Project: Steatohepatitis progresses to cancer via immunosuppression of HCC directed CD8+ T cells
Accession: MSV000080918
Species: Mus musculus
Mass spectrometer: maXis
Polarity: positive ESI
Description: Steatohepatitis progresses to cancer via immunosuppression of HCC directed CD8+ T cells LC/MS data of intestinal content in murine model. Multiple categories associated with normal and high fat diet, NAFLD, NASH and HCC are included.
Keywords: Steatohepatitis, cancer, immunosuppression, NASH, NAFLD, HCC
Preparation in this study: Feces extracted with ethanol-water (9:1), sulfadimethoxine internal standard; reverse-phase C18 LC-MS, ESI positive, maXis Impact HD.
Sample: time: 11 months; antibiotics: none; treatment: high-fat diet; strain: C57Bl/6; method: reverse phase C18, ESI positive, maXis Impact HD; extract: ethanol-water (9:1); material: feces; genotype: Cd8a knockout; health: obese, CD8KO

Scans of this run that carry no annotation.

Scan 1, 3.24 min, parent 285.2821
{"peaks": [[86.097, 18], [91.053, 15], [112.087, 16], [117.093, 19], [121.084, 24], [125.095, 22], [207.055, 16], [215.222, 16], [221.160, 18], [238.226, 20], [240.196, 58], [257.250, 100], [275.257, 25], [285.280, 56]]}

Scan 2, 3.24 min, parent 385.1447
{"peaks": [[116.071, 20], [124.076, 10], [126.057, 8], [162.091, 4], [179.096, 4], [180.103, 81], [181.108, 4], [245.132, 13], [260.125, 4], [273.126, 6], [274.131, 3], [303.172, 100], [304.174, 17], [383.217, 4]]}

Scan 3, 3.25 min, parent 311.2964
{"peaks": [[83.086, 34], [95.086, 24], [97.067, 20], [109.102, 21], [121.100, 25], [135.121, 20], [149.133, 33], [167.144, 17], [247.242, 48], [263.241, 22], [265.254, 77], [266.261, 18], [309.283, 16], [311.294, 100]]}

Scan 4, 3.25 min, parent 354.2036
{"peaks": [[86.096, 21], [109.891, 6], [115.043, 6], [116.071, 22], [134.097, 100], [195.118, 12], [209.134, 8], [223.098, 7], [241.116, 8], [250.159, 23], [324.106, 6], [335.153, 6], [352.209, 7], [354.203, 40]]}

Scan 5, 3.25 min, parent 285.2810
{"peaks": [[81.071, 14], [83.085, 27], [161.140, 18], [171.183, 13], [202.111, 16], [203.082, 19], [240.075, 16], [245.079, 14], [245.147, 13], [257.249, 67], [267.196, 13], [275.146, 13], [275.267, 22], [285.282, 100]]}

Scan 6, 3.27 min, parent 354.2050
{"peaks": [[116.071, 40], [117.072, 11], [134.098, 100], [139.053, 39], [143.093, 19], [197.127, 12], [208.031, 28], [223.106, 12], [241.118, 12], [241.164, 17], [250.156, 18], [253.196, 11], [320.160, 11], [354.204, 54]]}

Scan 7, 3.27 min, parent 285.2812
{"peaks": [[83.085, 12], [106.063, 11], [163.079, 13], [165.096, 12], [166.094, 13], [189.132, 22], [190.132, 31], [192.968, 12], [219.138, 39], [220.143, 100], [221.143, 19], [236.133, 14], [257.249, 64], [285.280, 44]]}

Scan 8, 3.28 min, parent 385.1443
{"peaks": [[116.071, 11], [120.080, 2], [124.076, 11], [126.057, 4], [138.092, 5], [180.104, 85], [181.107, 6], [245.130, 4], [273.127, 4], [303.172, 100], [304.176, 14], [305.181, 3], [383.224, 3]]}

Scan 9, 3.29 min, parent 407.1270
{"peaks": [[116.071, 11], [136.074, 7], [166.048, 8], [179.118, 7], [202.086, 51], [241.122, 7], [245.130, 9], [262.164, 7], [325.154, 100], [326.156, 11], [327.225, 9], [388.194, 19], [405.187, 7], [405.259, 9]]}

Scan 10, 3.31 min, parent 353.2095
{"peaks": [[116.070, 16], [121.040, 11], [134.099, 29], [139.051, 19], [144.077, 7], [175.110, 7], [178.046, 7], [188.110, 13], [221.157, 8], [236.087, 7], [253.195, 11], [335.198, 9], [351.180, 9], [353.208, 100]]}

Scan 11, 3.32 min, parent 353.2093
{"peaks": [[86.095, 11], [95.086, 10], [116.072, 14], [133.085, 19], [134.097, 100], [139.052, 69], [145.063, 13], [157.102, 16], [223.108, 14], [297.187, 12], [335.204, 11], [351.213, 12], [351.243, 12], [353.206, 67]]}

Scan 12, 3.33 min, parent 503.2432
{"peaks": [[116.071, 7], [203.050, 6], [213.127, 8], [243.084, 13], [289.182, 29], [307.192, 9], [347.126, 8], [357.198, 6], [400.209, 8], [412.183, 6], [467.226, 10], [485.231, 31], [486.243, 15], [503.244, 100]]}

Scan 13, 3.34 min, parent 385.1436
{"peaks": [[116.071, 8], [121.087, 3], [138.091, 3], [180.104, 100], [181.108, 6], [303.171, 22], [304.177, 4], [305.188, 21], [306.191, 5], [383.189, 2]]}

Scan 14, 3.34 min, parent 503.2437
{"peaks": [[86.095, 15], [116.070, 8], [136.075, 8], [213.171, 9], [227.139, 9], [243.086, 10], [289.178, 12], [307.195, 28], [379.153, 9], [485.233, 53], [486.242, 12], [501.228, 12], [501.282, 21], [503.241, 100]]}

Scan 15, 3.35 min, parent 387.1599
{"peaks": [[116.071, 6], [124.077, 2], [126.091, 2], [138.091, 3], [180.104, 100], [181.107, 7], [273.127, 3], [303.171, 18], [304.176, 4], [305.187, 35], [306.191, 5], [385.177, 2]]}

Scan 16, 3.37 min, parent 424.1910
{"peaks": [[116.071, 16], [180.104, 7], [269.194, 3], [303.172, 54], [304.174, 8], [325.201, 3], [327.131, 4], [361.147, 3], [369.246, 5], [379.154, 9], [387.251, 5], [422.182, 6], [422.241, 6], [424.186, 100]]}

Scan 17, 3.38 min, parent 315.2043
{"peaks": [[107.085, 9], [126.094, 8], [168.140, 59], [177.098, 8], [186.152, 21], [194.158, 25], [212.168, 19], [229.156, 18], [237.161, 100], [238.165, 17], [255.173, 96], [256.175, 7], [299.200, 11], [315.203, 46]]}

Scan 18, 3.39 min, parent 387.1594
{"peaks": [[120.082, 4], [126.056, 3], [126.093, 7], [134.096, 3], [138.096, 3], [180.103, 100], [181.107, 13], [303.173, 6], [305.189, 18], [306.193, 6], [373.131, 5], [384.706, 4], [385.137, 2], [385.223, 4]]}

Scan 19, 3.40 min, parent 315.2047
{"peaks": [[123.118, 6], [168.139, 31], [186.153, 14], [194.123, 7], [194.157, 24], [212.167, 25], [220.137, 6], [229.147, 6], [230.166, 6], [237.161, 100], [255.173, 60], [256.176, 14], [257.160, 6], [315.201, 26]]}

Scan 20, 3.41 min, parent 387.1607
{"peaks": [[126.057, 4], [126.092, 4], [134.099, 12], [138.092, 3], [180.104, 100], [181.106, 14], [195.112, 3], [245.130, 3], [260.068, 4], [305.190, 20], [369.238, 3], [373.131, 3], [385.176, 3], [385.227, 4]]}

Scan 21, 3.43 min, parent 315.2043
{"peaks": [[123.081, 14], [123.118, 13], [168.141, 37], [177.133, 25], [194.118, 13], [194.153, 32], [212.167, 13], [229.158, 24], [237.162, 100], [255.171, 91], [256.173, 15], [299.201, 16], [313.153, 18], [315.205, 26]]}

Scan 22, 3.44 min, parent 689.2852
{"peaks": [[180.104, 6], [285.160, 9], [343.164, 47], [344.175, 63], [345.179, 11], [464.220, 6], [466.230, 6], [469.259, 15], [564.208, 5], [565.301, 8], [591.312, 12], [592.324, 8], [687.272, 5], [689.285, 100]]}

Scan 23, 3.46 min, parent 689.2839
{"peaks": [[180.105, 7], [271.147, 6], [297.124, 8], [305.192, 5], [343.166, 45], [344.176, 39], [464.212, 24], [465.224, 10], [469.265, 13], [565.297, 8], [589.321, 8], [591.318, 13], [687.271, 25], [689.285, 100]]}

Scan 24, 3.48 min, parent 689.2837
{"peaks": [[297.126, 20], [343.168, 43], [344.174, 69], [440.218, 12], [464.215, 20], [465.221, 10], [516.252, 9], [562.184, 13], [565.304, 13], [589.302, 29], [590.301, 9], [591.312, 12], [687.266, 35], [689.286, 100]]}

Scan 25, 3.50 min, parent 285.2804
{"peaks": [[86.095, 22], [139.060, 15], [139.114, 45], [149.101, 18], [149.136, 22], [167.146, 18], [172.134, 32], [200.083, 18], [214.031, 16], [233.119, 19], [252.088, 15], [257.201, 16], [257.246, 29], [285.281, 100]]}

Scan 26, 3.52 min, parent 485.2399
{"peaks": [[116.070, 37], [130.068, 29], [134.098, 100], [147.112, 23], [173.096, 29], [180.104, 55], [342.185, 32], [359.162, 26], [370.178, 96], [371.187, 30], [468.759, 24], [482.258, 28], [483.262, 36], [485.241, 91]]}

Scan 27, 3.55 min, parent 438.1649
{"peaks": [[180.101, 16], [181.100, 6], [183.155, 8], [197.133, 10], [209.134, 7], [211.149, 9], [229.156, 18], [279.116, 10], [323.101, 12], [326.203, 9], [388.264, 7], [420.157, 14], [436.230, 10], [438.165, 100]]}

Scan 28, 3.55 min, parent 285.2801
{"peaks": [[85.103, 17], [136.121, 22], [172.142, 15], [190.970, 17], [227.096, 14], [237.223, 19], [250.199, 14], [251.084, 18], [251.168, 16], [257.250, 100], [258.256, 16], [275.257, 47], [276.265, 21], [285.280, 58]]}

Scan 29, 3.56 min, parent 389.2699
{"peaks": [[145.102, 22], [157.102, 12], [181.104, 13], [211.147, 13], [247.123, 18], [252.190, 13], [271.211, 15], [353.251, 19], [354.249, 15], [371.261, 51], [372.268, 14], [387.212, 15], [387.257, 14], [389.267, 100]]}

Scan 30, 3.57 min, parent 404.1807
{"peaks": [[116.073, 22], [151.085, 12], [175.051, 13], [202.122, 21], [215.146, 18], [221.135, 12], [229.152, 15], [230.119, 12], [369.241, 12], [371.264, 17], [386.173, 38], [389.273, 15], [402.199, 11], [404.181, 100]]}

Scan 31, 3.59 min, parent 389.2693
{"peaks": [[147.120, 30], [155.087, 27], [159.119, 22], [187.107, 21], [239.129, 22], [253.197, 34], [340.225, 30], [353.247, 40], [369.239, 21], [371.258, 63], [372.266, 28], [387.173, 26], [387.221, 51], [389.266, 100]]}

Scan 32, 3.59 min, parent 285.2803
{"peaks": [[87.048, 11], [89.061, 20], [111.086, 16], [120.083, 16], [126.065, 11], [154.081, 12], [154.944, 13], [163.145, 13], [211.111, 13], [223.119, 11], [247.135, 13], [257.247, 80], [275.254, 49], [285.277, 100]]}

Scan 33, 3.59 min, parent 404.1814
{"peaks": [[116.071, 25], [202.127, 20], [215.137, 27], [229.155, 23], [230.117, 36], [231.118, 18], [253.194, 19], [341.156, 18], [371.253, 27], [386.170, 48], [387.259, 25], [402.195, 19], [402.250, 22], [404.180, 100]]}

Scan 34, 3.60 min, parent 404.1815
{"peaks": [[116.069, 24], [202.126, 39], [229.160, 30], [230.120, 100], [231.128, 20], [287.142, 35], [358.182, 24], [367.220, 17], [369.244, 20], [386.170, 24], [387.248, 17], [389.272, 22], [402.202, 40], [404.182, 88]]}

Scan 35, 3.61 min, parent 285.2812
{"peaks": [[113.133, 15], [133.063, 25], [149.139, 16], [172.131, 26], [179.072, 16], [203.081, 18], [213.129, 20], [226.058, 21], [257.252, 100], [266.146, 21], [268.182, 20], [271.127, 28], [275.258, 25], [277.079, 16]]}

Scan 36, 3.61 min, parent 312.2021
{"peaks": [[81.072, 3], [85.101, 3], [97.103, 4], [121.102, 4], [125.133, 4], [139.112, 4], [149.136, 3], [168.140, 43], [169.141, 4], [196.135, 100], [197.140, 12], [247.248, 8], [265.254, 14], [266.257, 4]]}

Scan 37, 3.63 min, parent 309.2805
{"peaks": [[99.083, 3], [121.101, 3], [122.058, 3], [139.113, 4], [164.075, 3], [168.138, 37], [196.135, 100], [197.140, 8], [236.078, 3], [245.207, 3], [247.245, 8], [263.241, 3], [265.254, 5], [291.197, 4]]}

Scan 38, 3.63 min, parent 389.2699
{"peaks": [[120.083, 28], [157.101, 28], [191.113, 27], [227.146, 36], [258.087, 33], [353.242, 41], [354.254, 35], [369.230, 51], [371.261, 100], [373.172, 31], [387.189, 33], [387.222, 46], [387.254, 57], [389.269, 92]]}

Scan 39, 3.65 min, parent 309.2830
{"peaks": [[79.054, 6], [83.087, 6], [84.090, 5], [95.085, 8], [97.100, 8], [125.132, 6], [137.098, 6], [149.132, 6], [168.139, 43], [196.135, 100], [197.136, 14], [247.244, 15], [263.236, 6], [265.255, 20]]}

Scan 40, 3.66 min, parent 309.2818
{"peaks": [[81.071, 18], [83.086, 28], [93.069, 18], [95.084, 12], [99.117, 11], [109.103, 17], [135.118, 16], [138.094, 12], [168.140, 100], [196.136, 97], [197.140, 22], [219.267, 11], [265.257, 18], [287.154, 11]]}

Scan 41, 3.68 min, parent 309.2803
{"peaks": [[81.069, 14], [83.085, 9], [95.086, 13], [135.118, 7], [163.148, 6], [168.140, 44], [169.142, 5], [179.181, 5], [196.135, 100], [197.145, 7], [247.246, 16], [263.234, 9], [265.257, 12], [291.197, 5]]}

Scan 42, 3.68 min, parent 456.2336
{"peaks": [[116.070, 100], [147.123, 12], [180.106, 15], [203.106, 11], [205.106, 10], [211.147, 11], [214.114, 11], [215.112, 9], [245.188, 9], [262.150, 9], [311.101, 10], [341.176, 59], [342.175, 12], [454.288, 10]]}

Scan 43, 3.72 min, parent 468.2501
{"peaks": [[89.059, 11], [116.071, 10], [169.138, 10], [253.151, 10], [283.153, 12], [285.163, 33], [343.162, 20], [344.172, 100], [345.180, 16], [352.229, 18], [450.257, 14], [461.273, 14], [466.290, 15], [468.252, 94]]}

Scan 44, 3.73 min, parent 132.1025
{"peaks": [[86.096, 100], [132.102, 74]]}

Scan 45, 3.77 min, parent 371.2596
{"peaks": [[86.097, 16], [144.081, 54], [161.113, 21], [183.118, 19], [211.152, 16], [218.213, 25], [229.164, 18], [243.131, 16], [270.200, 24], [274.186, 16], [335.229, 18], [353.250, 45], [369.235, 26], [371.261, 100]]}

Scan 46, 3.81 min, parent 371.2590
{"peaks": [[79.053, 17], [117.074, 20], [119.089, 22], [131.085, 22], [159.120, 21], [161.113, 25], [171.119, 32], [215.147, 18], [230.160, 21], [317.219, 19], [353.253, 54], [356.246, 20], [369.229, 70], [371.255, 100]]}

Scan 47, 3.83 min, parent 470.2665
{"peaks": [[83.085, 5], [166.091, 16], [271.144, 8], [277.214, 8], [285.166, 6], [286.166, 7], [295.225, 6], [343.167, 5], [344.173, 31], [345.185, 76], [346.185, 19], [468.250, 23], [468.307, 8], [470.267, 100]]}

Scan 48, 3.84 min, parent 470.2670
{"peaks": [[156.078, 6], [166.088, 4], [212.135, 6], [277.219, 5], [285.161, 14], [286.168, 5], [295.234, 7], [343.165, 7], [344.178, 12], [345.181, 47], [346.182, 12], [468.250, 13], [468.305, 7], [470.264, 100]]}

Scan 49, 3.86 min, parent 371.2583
{"peaks": [[81.069, 20], [133.103, 19], [135.116, 18], [147.119, 20], [149.132, 17], [213.160, 20], [221.136, 17], [227.140, 16], [239.180, 23], [295.154, 16], [353.251, 68], [354.247, 16], [369.232, 62], [371.259, 100]]}

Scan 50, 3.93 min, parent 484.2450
{"peaks": [[150.087, 6], [180.101, 6], [269.130, 6], [277.220, 6], [286.136, 11], [341.154, 9], [345.151, 10], [349.147, 7], [359.161, 100], [360.169, 17], [367.238, 9], [403.254, 7], [482.255, 7], [484.247, 47]]}

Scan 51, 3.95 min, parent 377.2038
{"peaks": [[93.070, 31], [99.079, 19], [179.094, 21], [179.145, 27], [189.116, 25], [227.129, 28], [245.139, 21], [250.106, 20], [277.217, 100], [295.230, 70], [341.248, 24], [357.247, 25], [375.186, 29], [375.257, 23]]}

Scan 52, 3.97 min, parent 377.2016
{"peaks": [[99.079, 37], [133.103, 25], [161.134, 21], [179.146, 17], [189.114, 20], [191.110, 23], [259.199, 15], [277.216, 81], [278.224, 23], [295.230, 100], [296.235, 13], [359.181, 21], [375.229, 25], [375.371, 19]]}

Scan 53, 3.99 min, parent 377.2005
{"peaks": [[81.070, 14], [91.053, 19], [99.082, 17], [131.088, 17], [135.118, 35], [171.103, 14], [209.123, 15], [213.166, 14], [251.117, 13], [277.218, 100], [293.222, 17], [295.231, 32], [375.204, 16], [375.250, 18]]}

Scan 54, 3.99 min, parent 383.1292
{"peaks": [[211.147, 8], [223.153, 10], [229.136, 8], [237.114, 8], [273.164, 14], [282.106, 8], [301.157, 100], [302.167, 25], [303.165, 11], [339.704, 8], [349.206, 12], [381.192, 21], [381.231, 11], [383.131, 15]]}

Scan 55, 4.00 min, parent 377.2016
{"peaks": [[99.081, 37], [116.070, 23], [151.113, 23], [163.111, 17], [179.142, 27], [181.126, 18], [193.161, 19], [227.126, 24], [277.217, 100], [278.230, 19], [295.229, 82], [296.237, 18], [375.246, 19], [375.368, 27]]}

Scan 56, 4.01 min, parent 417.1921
{"peaks": [[160.119, 17], [180.103, 68], [181.105, 14], [181.123, 15], [195.101, 14], [301.210, 19], [317.214, 26], [319.226, 100], [335.218, 15], [399.179, 40], [401.210, 17], [415.191, 17], [415.317, 16], [417.189, 22]]}

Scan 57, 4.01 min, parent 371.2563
{"peaks": [[169.103, 49], [171.118, 66], [173.135, 47], [196.138, 36], [219.178, 84], [241.160, 38], [253.195, 36], [293.151, 39], [317.212, 37], [328.149, 40], [329.786, 48], [353.251, 100], [369.204, 52], [369.713, 50]]}

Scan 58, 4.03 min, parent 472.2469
{"peaks": [[124.081, 19], [125.097, 16], [140.071, 12], [180.104, 100], [181.110, 12], [301.144, 10], [303.173, 10], [347.165, 22], [356.250, 9], [433.169, 10], [451.168, 36], [453.163, 9], [470.189, 12], [472.245, 48]]}

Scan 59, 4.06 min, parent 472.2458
{"peaks": [[120.084, 6], [124.077, 6], [168.067, 5], [180.104, 100], [181.107, 19], [277.214, 5], [303.174, 29], [304.175, 4], [347.163, 32], [348.166, 6], [351.187, 8], [451.169, 15], [452.168, 4], [472.243, 56]]}

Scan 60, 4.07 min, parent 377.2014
{"peaks": [[99.085, 20], [137.102, 20], [161.133, 27], [171.109, 19], [185.134, 21], [189.114, 40], [227.128, 30], [245.139, 100], [257.178, 25], [277.215, 57], [278.223, 24], [295.224, 38], [339.236, 32], [375.250, 44]]}

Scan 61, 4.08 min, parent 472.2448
{"peaks": [[120.081, 4], [121.088, 3], [124.079, 3], [168.067, 6], [180.104, 100], [181.106, 9], [277.219, 4], [303.171, 25], [304.172, 4], [347.162, 38], [348.164, 5], [451.168, 13], [470.234, 4], [472.245, 56]]}

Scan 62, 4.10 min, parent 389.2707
{"peaks": [[131.085, 25], [135.119, 35], [145.105, 24], [199.153, 33], [213.163, 28], [250.178, 24], [291.199, 23], [329.244, 27], [351.230, 61], [353.252, 54], [355.271, 32], [369.249, 75], [371.260, 100], [387.256, 73]]}

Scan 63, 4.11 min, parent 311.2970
{"peaks": [[97.100, 21], [107.086, 20], [121.101, 26], [125.098, 21], [135.120, 27], [183.122, 21], [187.115, 33], [247.246, 60], [265.254, 62], [267.178, 100], [268.180, 34], [275.214, 20], [309.278, 25], [311.301, 77]]}

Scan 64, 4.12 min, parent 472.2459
{"peaks": [[116.072, 6], [120.082, 8], [168.067, 8], [180.103, 100], [181.107, 9], [247.086, 12], [303.172, 20], [347.161, 34], [348.174, 8], [351.186, 17], [369.195, 7], [433.160, 10], [451.169, 19], [472.241, 67]]}

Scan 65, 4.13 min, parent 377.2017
{"peaks": [[99.079, 29], [135.119, 15], [161.131, 23], [179.145, 27], [189.118, 21], [227.125, 21], [245.142, 38], [259.205, 14], [277.216, 100], [295.227, 97], [296.233, 17], [358.172, 21], [361.238, 15], [375.204, 17]]}

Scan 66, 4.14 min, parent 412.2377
{"peaks": [[99.081, 17], [116.071, 20], [136.078, 21], [173.127, 14], [195.110, 13], [246.110, 21], [277.215, 29], [279.234, 100], [280.240, 30], [295.194, 18], [295.223, 26], [296.232, 13], [356.271, 35], [410.208, 15]]}

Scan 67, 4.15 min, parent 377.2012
{"peaks": [[95.086, 32], [99.082, 44], [145.103, 32], [151.112, 44], [153.130, 41], [179.149, 59], [189.129, 40], [209.122, 39], [241.202, 42], [245.142, 70], [277.217, 100], [295.231, 70], [339.231, 33], [358.170, 27]]}

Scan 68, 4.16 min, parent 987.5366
{"peaks": [[343.168, 30], [344.174, 35], [345.180, 6], [468.249, 8], [469.258, 5], [470.265, 2], [591.320, 18], [592.324, 7], [593.335, 100], [594.336, 36], [595.337, 7]]}

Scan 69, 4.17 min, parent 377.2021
{"peaks": [[91.055, 17], [93.067, 16], [99.079, 22], [121.101, 19], [151.110, 29], [179.147, 37], [209.114, 28], [227.131, 35], [245.143, 21], [259.209, 21], [277.219, 100], [278.217, 22], [295.227, 64], [339.179, 15]]}

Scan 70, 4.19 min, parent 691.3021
{"peaks": [[180.105, 100], [275.141, 7], [301.158, 19], [305.186, 12], [327.172, 7], [345.185, 23], [399.123, 67], [400.132, 22], [401.125, 10], [468.250, 7], [470.263, 70], [471.267, 23], [689.296, 8], [691.305, 26]]}

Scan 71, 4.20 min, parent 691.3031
{"peaks": [[116.072, 9], [180.105, 100], [181.108, 25], [301.155, 18], [303.171, 10], [305.196, 18], [345.184, 11], [399.124, 83], [400.128, 14], [401.127, 10], [470.270, 59], [471.265, 18], [593.338, 14], [691.300, 32]]}

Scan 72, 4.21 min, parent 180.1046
{"peaks": [[111.115, 3], [112.121, 3], [113.101, 5], [120.081, 15], [121.087, 4], [129.977, 4], [162.097, 5], [180.106, 100]]}

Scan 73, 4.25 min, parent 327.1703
{"peaks": [[81.071, 18], [101.099, 8], [119.086, 11], [133.033, 13], [135.115, 20], [249.074, 11], [257.251, 13], [265.259, 13], [283.139, 9], [287.181, 11], [307.187, 11], [311.296, 33], [312.295, 10], [327.171, 100]]}

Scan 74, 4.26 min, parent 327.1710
{"peaks": [[81.073, 17], [95.083, 13], [105.069, 12], [202.080, 12], [245.224, 22], [249.082, 14], [257.252, 19], [265.257, 35], [285.278, 39], [299.256, 12], [307.187, 17], [311.307, 16], [319.211, 14], [327.170, 100]]}

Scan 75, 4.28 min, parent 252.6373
{"peaks": [[145.102, 11], [167.088, 19], [189.110, 10], [193.082, 10], [196.103, 16], [197.136, 10], [214.113, 14], [221.072, 9], [223.115, 24], [235.132, 10], [241.130, 36], [250.135, 100], [251.066, 10], [251.133, 22]]}

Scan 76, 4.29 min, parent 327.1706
{"peaks": [[97.009, 9], [196.082, 9], [202.087, 34], [207.133, 9], [207.179, 10], [211.113, 14], [253.135, 10], [263.239, 13], [285.279, 31], [293.215, 12], [311.291, 23], [312.310, 11], [325.234, 11], [327.171, 100]]}

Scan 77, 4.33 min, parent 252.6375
{"peaks": [[137.061, 100], [138.069, 4], [153.021, 9], [159.119, 7], [170.048, 10], [172.042, 5], [184.158, 5], [205.079, 4], [205.107, 6], [214.112, 5], [235.136, 30], [236.142, 4], [241.128, 11], [250.131, 9]]}

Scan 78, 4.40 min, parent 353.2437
{"peaks": [[121.101, 23], [145.102, 17], [173.135, 24], [193.120, 15], [199.135, 14], [223.149, 17], [225.131, 15], [252.186, 20], [263.243, 17], [315.198, 25], [331.159, 16], [351.185, 17], [351.250, 15], [353.248, 100]]}

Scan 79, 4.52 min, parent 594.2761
{"peaks": [[124.044, 32], [171.118, 17], [319.247, 19], [337.256, 40], [338.265, 18], [343.169, 30], [344.178, 24], [460.290, 100], [461.297, 19], [478.301, 84], [479.304, 29], [496.307, 67], [497.314, 18], [514.316, 25]]}

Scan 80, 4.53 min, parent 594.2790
{"peaks": [[206.084, 30], [320.247, 29], [337.255, 66], [338.253, 21], [343.169, 58], [344.177, 55], [460.291, 100], [478.298, 65], [496.271, 22], [496.315, 37], [497.311, 29], [591.273, 22], [591.317, 31], [594.280, 25]]}

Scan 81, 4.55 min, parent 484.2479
{"peaks": [[152.073, 9], [180.101, 7], [271.147, 14], [303.171, 11], [331.163, 26], [351.232, 8], [359.163, 100], [360.168, 20], [369.246, 36], [370.247, 9], [387.261, 12], [481.331, 9], [482.228, 9], [484.248, 56]]}

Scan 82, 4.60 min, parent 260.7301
{"peaks": [[80.054, 25], [95.088, 48], [121.103, 37], [122.062, 25], [147.115, 33], [161.131, 27], [189.131, 27], [192.174, 29], [199.166, 46], [231.113, 25], [237.203, 31], [241.115, 25], [243.192, 26], [243.225, 100]]}

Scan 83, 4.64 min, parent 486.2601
{"peaks": [[152.071, 22], [166.089, 9], [168.102, 20], [180.106, 27], [194.083, 39], [195.087, 9], [305.190, 10], [353.250, 22], [359.165, 28], [369.247, 10], [371.261, 100], [372.260, 16], [484.244, 27], [486.260, 73]]}

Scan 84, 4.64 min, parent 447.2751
{"peaks": [[135.081, 10], [175.152, 9], [177.096, 9], [227.177, 9], [363.259, 9], [365.282, 8], [395.293, 9], [413.306, 23], [429.254, 10], [429.301, 12], [431.313, 16], [445.162, 10], [445.253, 37], [447.274, 100]]}

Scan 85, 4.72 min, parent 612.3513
{"peaks": [[124.077, 4], [164.072, 3], [180.104, 100], [181.107, 14], [182.083, 6], [287.139, 3], [303.172, 45], [304.175, 11], [305.186, 9], [484.245, 17], [485.251, 4], [609.330, 19], [610.334, 9], [612.352, 3]]}

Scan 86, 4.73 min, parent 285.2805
{"peaks": [[113.057, 24], [134.067, 23], [202.096, 24], [224.125, 56], [233.137, 42], [240.120, 32], [243.067, 45], [245.136, 33], [250.138, 25], [251.226, 23], [257.252, 100], [272.148, 38], [276.264, 24], [281.155, 27]]}

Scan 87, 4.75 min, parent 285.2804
{"peaks": [[79.053, 30], [95.083, 35], [131.084, 40], [205.105, 39], [215.119, 21], [220.220, 22], [224.089, 36], [224.138, 24], [233.130, 31], [257.222, 40], [257.249, 100], [258.253, 28], [283.177, 21], [285.280, 68]]}

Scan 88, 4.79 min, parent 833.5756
{"peaks": [[335.237, 20], [353.249, 55], [355.265, 40], [371.260, 100], [372.268, 23], [373.278, 57], [374.277, 15], [387.256, 24], [389.273, 58], [390.274, 21], [407.285, 31], [425.292, 45], [426.309, 15], [833.571, 17]]}

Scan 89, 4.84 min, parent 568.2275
{"peaks": [[355.270, 23], [394.222, 22], [411.220, 33], [429.234, 55], [469.290, 35], [487.305, 88], [488.304, 21], [489.305, 26], [509.190, 34], [527.203, 56], [545.211, 100], [546.220, 40], [565.297, 29], [565.368, 37]]}

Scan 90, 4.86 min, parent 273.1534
{"peaks": [[143.094, 79], [195.093, 45], [199.100, 44], [199.788, 43], [204.084, 62], [213.102, 74], [213.133, 61], [215.117, 70], [223.120, 100], [225.169, 44], [237.151, 74], [249.120, 57], [250.129, 42], [271.146, 62]]}

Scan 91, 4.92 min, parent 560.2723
{"peaks": [[92.051, 20], [209.134, 25], [335.243, 65], [355.264, 22], [373.270, 21], [426.285, 46], [430.309, 20], [444.293, 98], [445.302, 30], [462.309, 100], [463.307, 30], [480.313, 31], [557.309, 22], [560.265, 55]]}
